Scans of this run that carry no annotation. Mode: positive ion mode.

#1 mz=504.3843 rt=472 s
- strong (15-100%): 504.380; 495.869; 498.343; 496.368; 498.849
- weak (0-15%): 133.087; 102.071; 427.332; 470.794; 496.884; 499.353; 376.809; 362.217; 370.730; 497.370; 317.706; 274.174; 393.199; 177.112; 496.533; 111.076; 112.119

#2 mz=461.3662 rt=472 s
- strong (15-100%): 455.326; 452.849; 173.153; 214.154; 455.826; 243.175; 115.111; 383.310; 272.196; 453.352; 231.194; 269.719; 301.213
- weak (0-15%): 461.363; 361.331; 453.852; 233.174; 289.234; 185.134; 272.698; 175.133; 456.330

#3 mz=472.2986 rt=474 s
- strong (15-100%): 472.297; 191.016; 247.045; 455.371; 470.796; 133.085; 173.152
- weak (0-15%): 189.008; 348.717; 251.157; 115.113; 205.002; 207.011; 209.028; 307.103; 465.340; 463.316; 464.326; 209.010; 414.376; 249.061; 340.213

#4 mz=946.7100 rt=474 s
- strong (15-100%): 946.701
- weak (0-15%): 929.676; 133.087; 174.153; 232.195; 485.258; 177.111; 888.668; 184.120; 107.969; 210.053; 265.161; 819.958; 115.107; 173.155; 944.598; 504.115; 658.538; 909.658; 678.742; 930.688; 287.888

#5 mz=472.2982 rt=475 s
- strong (15-100%): 472.293; 249.061
- weak (0-15%): 247.044; 226.220; 189.002; 265.053; 363.134; 365.146; 209.026; 431.385; 305.087; 413.375; 251.161; 173.153; 261.164; 229.033; 461.351; 309.110; 309.712; 415.070; 464.320; 137.130

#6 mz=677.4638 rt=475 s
- strong (15-100%): 677.460
- weak (0-15%): 675.502; 674.512; 675.124; 337.097; 278.155; 675.456; 385.372; 146.094; 335.200; 366.140; 349.216; 365.137; 231.136; 598.488; 179.070; 247.953; 422.344; 659.477; 639.977; 181.116; 213.008

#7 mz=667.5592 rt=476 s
- strong (15-100%): 145.121; 289.236; 217.177; 664.495
- weak (0-15%): 433.356; 146.126; 290.241; 663.547; 665.497; 133.086; 649.533; 660.795; 650.516; 362.296; 175.131; 232.132; 244.164; 315.885; 663.112; 219.189; 257.163; 361.296

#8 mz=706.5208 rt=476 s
- strong (15-100%): 706.514
- weak (0-15%): 543.440; 542.440; 703.563; 367.140; 685.537; 133.084; 227.205; 313.251; 643.326; 652.811; 653.126; 655.445; 686.531; 407.286; 429.257; 183.172; 589.399; 161.133; 327.128; 360.341; 435.263

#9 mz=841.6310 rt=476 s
- strong (15-100%): 841.624; 177.109; 383.353; 231.189; 530.272; 339.327; 340.328; 529.277; 133.084; 131.071
- weak (0-15%): 221.132; 309.192; 397.241; 838.584; 180.123; 198.993; 161.118; 753.549; 116.157; 195.114; 460.336; 783.965

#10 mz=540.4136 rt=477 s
- strong (15-100%): 531.898; 540.410; 532.397; 157.122; 534.878; 534.373; 215.163; 461.277; 290.723; 533.393
- weak (0-15%): 291.222; 532.896; 117.089; 319.743; 233.175; 264.182; 348.767; 235.161; 175.134; 463.273; 535.383; 462.282

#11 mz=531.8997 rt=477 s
- strong (15-100%): 529.276; 531.897; 530.280; 157.121; 215.165; 529.402
- weak (0-15%): 273.204; 235.157; 290.721; 233.174; 409.324; 293.200; 450.412; 264.174; 319.746; 262.202; 377.787; 117.089; 291.722; 142.939; 250.199; 320.241

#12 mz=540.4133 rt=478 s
- strong (15-100%): 531.897; 540.409; 532.397; 534.373; 157.121; 532.900
- weak (0-15%): 534.877; 215.163; 290.722; 461.277; 533.407; 262.202; 206.138; 235.162; 264.180; 117.090; 175.131; 291.220; 319.740; 158.125; 320.247; 331.243

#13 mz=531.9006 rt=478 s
- strong (15-100%): 529.407; 529.277; 157.121; 531.895
- weak (0-15%): 530.282; 206.139; 233.174; 290.722; 215.167; 115.072; 293.207; 331.246

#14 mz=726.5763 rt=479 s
- strong (15-100%): 726.571; 709.545
- weak (0-15%): 710.549; 177.111; 133.085; 459.278; 339.321; 383.344; 277.291; 365.137; 221.136; 353.212; 134.088; 95.084; 340.327; 327.207; 489.408; 529.271; 665.514; 711.555; 337.112; 111.113

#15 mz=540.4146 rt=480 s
- strong (15-100%): 157.121; 215.163; 206.138; 233.175; 177.118; 273.204; 331.246; 117.090
- weak (0-15%): 175.131; 158.125; 235.160; 291.215; 99.079; 264.182; 115.074; 389.288; 216.166; 251.184; 290.724; 274.207; 447.327; 532.399

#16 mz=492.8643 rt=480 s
- strong (15-100%): 484.347; 492.861; 481.867; 482.374; 173.153; 484.849; 490.384; 115.112; 214.154; 482.871; 243.174; 301.217; 490.883; 231.195; 269.717; 233.171; 272.197; 485.354
- weak (0-15%): 241.197; 473.359; 117.089; 330.742

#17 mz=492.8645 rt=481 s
- strong (15-100%): 492.862; 484.347; 481.871; 482.370; 490.383; 484.849; 173.154; 214.154; 243.177; 231.195; 115.110; 269.717; 482.873; 485.349
- weak (0-15%): 233.173; 490.884; 117.090; 289.236; 330.231; 185.133; 272.194; 483.372

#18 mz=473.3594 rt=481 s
- strong (15-100%): 175.132; 117.090; 173.153; 233.175; 115.111; 349.258; 291.215; 234.177; 231.194
- weak (0-15%): 174.152; 367.275; 115.074; 407.293; 350.259; 203.162; 176.136; 471.363; 159.137; 251.183; 466.351; 118.091; 309.226

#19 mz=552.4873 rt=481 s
- strong (15-100%): 552.480; 471.363; 507.423
- weak (0-15%): 177.114; 233.172; 327.203; 472.366; 257.255; 197.116; 146.094; 463.394; 527.987; 529.016; 181.151; 194.143; 221.130; 485.379; 172.021; 215.184; 230.909; 277.214; 389.258

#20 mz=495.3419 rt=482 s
- strong (15-100%): 495.339; 214.154; 173.152; 185.133; 115.110
- weak (0-15%): 231.194; 117.090; 272.195; 243.175; 371.238; 289.236; 233.173; 492.331; 429.281; 232.197; 485.341; 492.833; 174.156; 369.261; 331.207; 445.312; 487.321

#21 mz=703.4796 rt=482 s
- strong (15-100%): 703.474
- weak (0-15%): 653.495; 365.136; 573.295; 697.690; 285.209; 300.222; 701.528; 314.861; 377.266; 638.152; 385.216; 126.066; 224.073; 269.163; 659.472; 175.130; 299.272; 314.329; 562.372; 660.064; 668.519

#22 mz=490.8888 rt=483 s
- strong (15-100%): 481.870; 484.348; 482.371; 173.153; 484.849; 269.718; 115.111; 490.885
- weak (0-15%): 243.174; 214.153; 482.874; 272.195; 231.194; 298.740; 485.348; 117.090; 301.217; 289.235; 233.173; 301.719; 185.133; 405.319

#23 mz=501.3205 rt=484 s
- strong (15-100%): 501.317; 492.332; 173.151; 247.047; 115.113
- weak (0-15%): 347.273; 492.834; 307.105; 207.011; 362.144; 249.062; 305.092; 191.022; 211.026; 251.163; 309.206; 233.175; 365.145; 495.882; 499.811; 209.032; 406.319

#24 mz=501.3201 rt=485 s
- strong (15-100%): 501.317; 492.337; 173.152; 249.061; 251.061; 492.830
- weak (0-15%): 191.019; 247.046; 115.109; 305.087; 175.130; 338.222; 363.151; 347.283; 307.105; 499.819; 251.164; 193.015; 233.065; 309.096; 365.147; 493.338

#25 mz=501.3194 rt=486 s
- strong (15-100%): 501.315; 492.834; 173.152; 492.334; 280.185
- weak (0-15%): 309.095; 249.059; 493.336; 251.060; 289.233; 115.110; 191.018; 473.351; 233.175; 189.004; 499.371; 231.050; 406.319; 441.783; 247.045; 347.140; 124.079

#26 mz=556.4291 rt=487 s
- strong (15-100%): 556.425
- weak (0-15%): 166.091; 177.104; 471.343; 213.089; 369.173; 502.326; 526.316; 474.364; 498.333; 233.179; 473.308; 554.868; 115.118; 163.054; 175.133; 300.053; 313.279; 473.378; 492.828; 495.337; 536.456

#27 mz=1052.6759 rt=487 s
- strong (15-100%): 967.695; 1052.668; 968.696
- weak (0-15%): 969.693; 970.707; 561.425; 573.290; 515.386

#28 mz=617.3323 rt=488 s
- strong (15-100%): 617.329; 497.376
- weak (0-15%): 537.363; 142.936; 513.382; 539.463; 287.143; 615.415; 514.377; 538.367; 239.086; 193.133; 269.238; 537.434; 99.083; 251.169; 503.856; 177.054; 243.152; 115.114; 178.879; 265.094

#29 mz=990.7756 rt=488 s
- strong (15-100%): 990.765
- weak (0-15%): 173.155; 986.681; 231.193; 987.680; 617.322; 289.235; 945.718; 175.132; 230.940; 455.299; 946.712; 221.036; 463.357; 906.680; 495.368; 495.851; 764.636; 233.181; 247.188; 366.280; 979.525

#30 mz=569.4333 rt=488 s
- strong (15-100%): 569.431; 157.121; 560.917; 493.412; 561.921; 563.393; 233.173
- weak (0-15%): 117.090; 115.073; 273.200; 133.086; 561.417; 313.202; 494.404; 177.120; 105.074; 206.144; 370.730; 567.424; 101.056; 215.161; 290.717

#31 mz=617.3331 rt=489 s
- strong (15-100%): 617.329
- weak (0-15%): 497.379; 287.142; 537.386; 243.118; 537.436; 513.374; 538.463; 175.132; 615.421; 239.082; 453.354; 131.009; 514.375; 539.464; 555.440; 149.021; 469.346; 537.320; 367.243; 152.041; 310.201

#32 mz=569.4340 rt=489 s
- strong (15-100%): 569.430; 560.916; 561.415
- weak (0-15%): 157.122; 563.393; 563.895; 493.404; 561.923; 215.161; 235.160; 117.089; 175.129; 562.417; 158.126; 291.227; 377.786; 252.188; 273.204; 351.236; 319.745; 250.204; 565.403

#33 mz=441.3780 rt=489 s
- strong (15-100%): 411.308; 195.121; 133.102; 439.320; 439.209; 408.378; 107.083; 168.091; 173.134; 383.279; 109.098; 240.225; 422.398; 189.155; 191.138; 330.315; 149.094; 273.187; 134.109; 161.095; 205.193; 410.740

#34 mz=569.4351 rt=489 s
- strong (15-100%): 569.431; 560.917; 561.418; 157.122
- weak (0-15%): 563.394; 215.164; 561.917; 290.724; 563.895; 115.073; 262.202; 562.418; 175.131; 493.407; 348.765; 235.159; 293.200; 158.126; 564.397; 233.173; 99.079; 264.178

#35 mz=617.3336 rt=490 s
- strong (15-100%): 617.330; 538.461
- weak (0-15%): 537.431; 142.940; 497.377; 513.371; 239.085; 498.382; 615.418; 191.127; 515.381; 270.705; 133.090; 292.215; 458.759; 159.100; 431.336; 125.062; 283.154; 539.474; 575.885; 193.124

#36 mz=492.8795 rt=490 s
- strong (15-100%): 484.347; 481.870; 173.152; 484.849; 482.372; 115.110; 243.174; 214.154; 490.382; 231.194; 272.196; 485.351; 482.872; 269.718; 490.883
- weak (0-15%): 233.172; 117.090; 174.157; 289.238; 185.134; 301.214; 175.131

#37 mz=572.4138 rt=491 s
- strong (15-100%): 572.410; 569.933; 569.430; 570.435; 157.122; 560.916; 561.419; 563.393; 561.920; 563.896
- weak (0-15%): 215.163; 564.397; 290.722; 493.408; 175.132; 233.175; 293.199; 291.224; 273.202; 206.140; 371.242; 117.090

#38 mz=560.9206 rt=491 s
- strong (15-100%): 560.918; 157.121; 559.419; 215.161; 233.176; 273.203; 206.140; 290.724; 261.705; 175.131; 235.158; 262.201
- weak (0-15%): 291.219; 115.075; 293.197; 117.091; 158.126; 389.286; 349.256; 234.172; 377.785; 264.181

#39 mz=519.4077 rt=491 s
- strong (15-100%): 510.891; 519.403; 511.393; 513.366; 173.152; 513.869; 243.178; 231.195; 117.091
- weak (0-15%): 115.110; 327.760; 511.896; 269.717; 233.173; 512.392; 298.737; 270.219; 330.241; 405.322; 481.869; 347.272; 289.232

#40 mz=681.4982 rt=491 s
- strong (15-100%): 681.494; 603.442; 559.417; 598.488
- weak (0-15%): 133.085; 604.445; 177.109; 599.492; 233.169; 337.100; 582.493; 365.135; 672.987; 600.480; 639.368; 331.161; 169.193; 679.337; 377.217; 117.091; 678.512; 338.108

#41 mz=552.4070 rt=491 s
- strong (15-100%): 157.121; 550.466; 533.441; 233.175; 175.133; 291.217; 117.090; 215.164; 115.075; 534.443; 349.252; 537.527; 527.990
- weak (0-15%): 133.085; 158.125; 176.138; 524.378; 537.432; 331.251; 471.363; 350.253; 552.408

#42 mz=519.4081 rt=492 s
- strong (15-100%): 510.891; 519.404; 511.393; 173.152; 513.366; 269.719; 513.870; 511.893
- weak (0-15%): 231.194; 115.111; 298.742; 117.091; 233.173; 272.196; 243.173; 272.697; 301.216; 299.240; 214.155; 356.781; 327.762; 405.322

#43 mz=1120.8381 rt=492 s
- strong (15-100%): 1120.829
- weak (0-15%): 661.349; 157.121; 117.088; 233.178; 273.202; 1083.734; 291.217; 479.365; 1104.832; 520.276; 387.259; 175.130; 617.316; 647.477; 872.366; 693.343; 955.604; 1022.758; 405.282; 407.294; 640.470

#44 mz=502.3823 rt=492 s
- strong (15-100%): 499.393; 173.153; 500.395; 175.131; 233.175; 117.090; 115.111; 231.192; 349.256; 291.216; 489.411; 159.134; 176.136
- weak (0-15%): 465.349; 289.238; 173.116; 423.364; 232.184; 292.219; 407.295; 425.308; 439.829

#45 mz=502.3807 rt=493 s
- strong (15-100%): 173.152; 233.174; 117.090; 175.132; 291.216; 115.110; 499.396; 500.397; 231.193; 349.258; 203.160; 174.154; 176.132; 289.231
- weak (0-15%): 118.094; 116.113; 204.158; 489.413; 253.193; 425.308; 465.339; 232.187

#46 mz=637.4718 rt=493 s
- strong (15-100%): 637.468; 559.416; 554.462; 560.418; 133.084; 555.464
- weak (0-15%): 629.454; 629.949

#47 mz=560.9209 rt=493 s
- strong (15-100%): 559.414; 560.915; 157.121; 206.136; 290.725; 233.177; 215.161; 348.772; 273.205; 262.201; 508.845; 175.131; 319.745; 235.162; 291.217; 299.724; 378.286; 291.733; 115.074; 469.308; 524.362; 159.137

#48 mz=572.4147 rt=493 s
- strong (15-100%): 572.412; 569.429; 569.931; 560.915; 561.926; 561.418; 157.121; 570.434; 563.894; 563.391
- weak (0-15%): 261.705; 215.160; 389.294; 293.201; 429.283; 117.090; 264.174; 235.159; 206.139; 158.125; 273.180; 353.229

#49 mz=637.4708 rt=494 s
- strong (15-100%): 637.466; 559.417; 560.415; 554.456; 628.953
- weak (0-15%): 555.462; 133.086; 144.075; 513.375; 177.110; 629.954; 524.357; 629.452; 532.377; 556.464; 102.067; 271.229; 302.244; 199.122; 635.447; 190.126; 283.261

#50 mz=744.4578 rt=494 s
- strong (15-100%): 647.471; 648.474
- weak (0-15%): 629.460; 231.195; 173.152; 214.154; 269.713; 233.173; 348.281; 649.477; 289.233; 663.443; 175.134; 185.134; 243.176; 298.738; 232.197; 598.454; 117.089; 603.438; 115.111

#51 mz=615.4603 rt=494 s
- strong (15-100%): 615.455
- weak (0-15%): 133.085; 607.443; 605.952; 606.939; 131.105; 606.444; 607.947; 610.435; 177.108; 189.147; 539.581; 612.519; 134.090; 613.462; 155.100; 537.435; 608.423; 609.939; 612.475; 111.071; 144.070

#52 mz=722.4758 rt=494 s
- strong (15-100%): 642.513; 643.515; 647.473
- weak (0-15%): 644.516; 625.485; 365.129; 627.515; 626.523; 261.093; 297.064; 698.278; 591.379; 642.620; 243.186; 705.528; 133.087; 141.164; 177.173; 187.024; 567.395; 603.440; 171.170

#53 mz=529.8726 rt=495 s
- strong (15-100%): 529.870; 521.354; 521.858; 231.194; 173.153; 527.391
- weak (0-15%): 522.352; 524.904; 251.060; 247.046; 280.177; 309.205; 525.404; 251.164; 365.149; 115.112; 117.091; 189.004; 305.087; 347.128; 248.049; 249.060

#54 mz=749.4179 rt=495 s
- strong (15-100%): 749.410; 629.460; 173.151; 648.475
- weak (0-15%): 298.739; 233.177; 117.091; 214.156; 327.762; 743.064; 231.194; 630.463; 649.474; 743.555; 243.172; 115.112; 631.475; 427.304; 744.053; 669.509; 269.717; 270.217

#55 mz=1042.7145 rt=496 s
- strong (15-100%): 1042.708
- weak (0-15%): 1040.864; 515.355; 307.141; 392.075; 636.266; 1026.603; 133.084; 365.158; 524.868; 1039.463; 231.192; 427.156; 881.495

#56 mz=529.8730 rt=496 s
- strong (15-100%): 529.868; 521.356; 521.858; 173.153; 524.903; 522.359
- weak (0-15%): 481.229; 231.195; 249.064; 307.088; 423.186; 117.091; 247.047; 522.859; 289.091; 280.183; 367.248; 251.053; 175.133; 174.159; 115.110; 251.160

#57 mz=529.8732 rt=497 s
- strong (15-100%): 529.869; 521.355; 521.858; 115.110; 173.152; 522.859; 249.061; 247.046; 280.180; 524.903
- weak (0-15%): 522.357; 189.007; 191.021; 233.175; 231.193; 117.090; 305.085; 162.965; 307.105; 232.200; 338.225; 526.403

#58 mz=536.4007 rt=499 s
- strong (15-100%): 533.920; 536.399; 533.348; 534.423; 533.423; 525.909; 533.847; 524.906; 525.411; 173.156; 534.348; 249.229; 523.383; 164.981; 513.390; 161.044; 509.432; 117.090; 269.722; 301.726; 532.846; 225.104

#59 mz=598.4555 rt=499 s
- strong (15-100%): 598.450; 596.506; 589.942
- weak (0-15%): 233.177; 157.121; 590.440; 592.421; 591.463; 524.361; 579.482; 590.936; 99.077; 115.075; 206.143; 185.017; 526.864; 290.728; 349.257; 573.297; 291.216; 580.489; 261.708

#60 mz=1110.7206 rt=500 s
- strong (15-100%): 1025.729; 1110.711; 1026.735; 1027.738
- weak (0-15%): 524.862; 1028.749; 1060.649

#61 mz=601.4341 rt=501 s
- strong (15-100%): 601.433; 598.451; 598.954; 599.450; 590.439; 589.939; 590.941; 157.122
- weak (0-15%): 592.917; 215.163; 233.169; 175.130; 115.076; 262.705; 273.203; 319.749; 290.725; 117.090; 158.122; 262.203; 447.331; 592.414

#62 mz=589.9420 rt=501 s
- strong (15-100%): 589.936; 157.121; 348.761; 319.744; 175.134; 264.180; 273.202; 117.090
- weak (0-15%): 290.722; 291.223; 215.165; 233.178; 115.076; 524.367; 262.204; 235.157; 320.241; 331.242; 523.381; 524.862; 216.164; 483.366

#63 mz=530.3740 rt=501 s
- strong (15-100%): 521.359; 173.152; 527.903; 521.862; 522.354; 524.909; 528.400; 117.091; 527.402; 338.231; 525.408; 519.886; 115.115; 309.200; 523.360; 209.033; 443.284; 518.891; 519.384; 191.018; 234.175; 365.149

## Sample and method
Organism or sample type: Homo sapiens
MS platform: maXis
Preparation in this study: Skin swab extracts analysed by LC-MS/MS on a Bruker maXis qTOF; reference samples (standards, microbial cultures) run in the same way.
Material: skin swab
Dataset: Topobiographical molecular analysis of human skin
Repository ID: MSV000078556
